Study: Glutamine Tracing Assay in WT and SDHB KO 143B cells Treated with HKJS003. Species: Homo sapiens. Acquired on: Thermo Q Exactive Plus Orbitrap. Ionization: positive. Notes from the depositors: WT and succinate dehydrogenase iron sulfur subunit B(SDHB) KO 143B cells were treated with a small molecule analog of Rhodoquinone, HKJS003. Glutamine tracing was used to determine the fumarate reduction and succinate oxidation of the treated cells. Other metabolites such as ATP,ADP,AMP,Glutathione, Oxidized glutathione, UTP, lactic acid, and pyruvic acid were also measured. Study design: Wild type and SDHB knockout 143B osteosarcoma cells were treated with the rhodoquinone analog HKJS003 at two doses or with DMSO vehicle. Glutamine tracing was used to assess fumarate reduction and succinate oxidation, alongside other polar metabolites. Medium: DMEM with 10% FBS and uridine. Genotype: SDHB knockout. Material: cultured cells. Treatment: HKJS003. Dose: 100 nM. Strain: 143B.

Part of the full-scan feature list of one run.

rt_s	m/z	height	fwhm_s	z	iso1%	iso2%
442	113.060	3.2e4	7	-	-	-
444	286.130	5.4e5	12	-	-	-
444	148.097	3.6e5	32	-	-	-
444	255.135	1.8e5	25	-	-	-
444	102.055	1.7e5	12	-	-	-
444	277.089	1.5e5	12	-	-	-
444	224.113	1.4e5	10	-	-	-
444	212.085	7.8e4	22	-	-	-
444	268.119	6.5e4	9	-	-	-
444	474.293	5.3e4	9	-	-	-
444	407.161	4.9e4	16	-	-	-
444	167.051	4.5e4	12	-	-	-
444	144.175	4.2e4	30	-	-	-
444	141.007	4.1e4	29	-	-	-
444	126.055	3.6e4	32	-	-	-
444	223.169	3.0e4	12	-	-	-
444	124.100	2.6e4	7	-	-	-
445	291.022	3.1e5	9	-	-	-
445	344.091	2.8e5	12	-	-	-
445	203.103	2.1e5	13	-	-	-
445	253.143	1.4e5	13	-	-	-
445	279.119	1.1e5	10	-	-	-
445	209.104	1.1e5	10	-	-	-
445	247.129	9.5e4	14	-	-	-
445	212.106	9.1e4	17	-	-	-
445	406.132	9.1e4	14	-	-	-
445	348.981	6.8e4	7	-	-	-
445	294.066	6.3e4	19	-	-	-
445	306.996	5.7e4	9	-	-	-
445	210.101	5.6e4	10	-	-	-
445	97.040	5.2e4	16	-	-	-
445	380.113	5.0e4	9	-	-	-
445	208.120	4.6e4	12	-	-	-
447	292.116	3.0e5	9	-	-	-
447	300.166	2.2e5	13	-	-	-
447	205.069	1.7e5	13	-	-	-
447	246.181	9.5e4	13	-	-	-
447	285.014	6.6e4	6	-	-	-
447	277.200	6.3e4	40	-	-	-
447	349.108	6.2e4	10	-	-	-
447	350.103	4.6e4	23	-	-	-
447	209.117	3.9e4	10	-	-	-
447	163.060	3.5e4	9	-	-	-
447	154.123	3.4e4	30	-	-	-
447	124.898	2.7e4	13	-	-	-
448	98.985	3.8e5	9	-	-	-
448	173.021	3.1e5	9	-	-	-
448	140.011	2.6e5	9	-	-	-
448	74.095	1.2e5	50	-	-	-
448	143.045	1.2e5	12	-	-	-
448	313.108	1.2e5	27	-	-	-
448	429.208	1.1e5	16	-	-	-
448	325.035	8.2e4	9	-	-	-
448	235.093	6.4e4	13	-	-	-
448	133.032	3.1e4	20	-	-	-
448	259.093	2.8e4	7	-	-	-
448	330.130	2.7e4	7	-	-	-
448	227.103	2.7e4	6	-	-	-
449	204.087	2.5e5	19	-	-	-
449	272.134	7.7e4	12	-	-	-
449	314.105	6.8e4	30	-	-	-
449	158.137	6.4e4	45	-	-	-
449	138.066	4.6e4	27	-	-	-
449	289.049	4.6e4	22	-	-	-
449	93.055	4.4e4	10	-	-	-
449	108.081	4.4e4	20	-	-	-
449	332.118	4.1e4	7	-	-	-
449	188.071	2.8e4	17	-	-	-
449	200.008	2.7e4	12	-	-	-
451	254.069	2.4e5	13	-	-	-
451	138.092	5.7e4	59	-	-	-
451	328.106	4.8e4	10	-	-	-
451	158.081	3.9e4	20	-	-	-
451	208.133	3.7e4	14	-	-	-
452	384.150	2.1e5	14	1	18	-
452	222.097	1.3e5	16	-	-	-
452	138.055	1.2e5	23	-	-	-
452	366.140	1.1e5	20	-	-	-
452	186.076	9.8e4	22	-	-	-
452	287.060	8.7e4	14	-	-	-
452	222.116	8.1e4	39	-	-	-
452	255.107	6.9e4	14	-	-	-
452	118.083	4.4e4	14	-	-	-
452	160.076	3.9e4	23	-	-	-
452	614.484	3.0e4	16	-	-	-
452	195.106	3.0e4	14	-	-	-
452	114.105	2.9e4	12	-	-	-
452	760.220	2.9e4	12	-	-	-
454	70.066	3.0e5	14	1	10	-
454	91.055	1.1e5	29	-	-	-
454	308.091	1.1e5	30	-	-	-
454	194.010	7.0e4	20	-	-	-
454	234.109	4.0e4	19	-	-	-
455	304.087	8.4e4	16	-	-	-
455	216.087	7.9e4	13	-	-	-
455	79.451	6.4e4	7	-	-	-
455	129.055	5.5e4	17	-	-	-
455	168.066	4.6e4	25	-	-	-
455	83.050	3.7e4	13	-	-	-
457	156.984	5.5e4	35	-	-	-
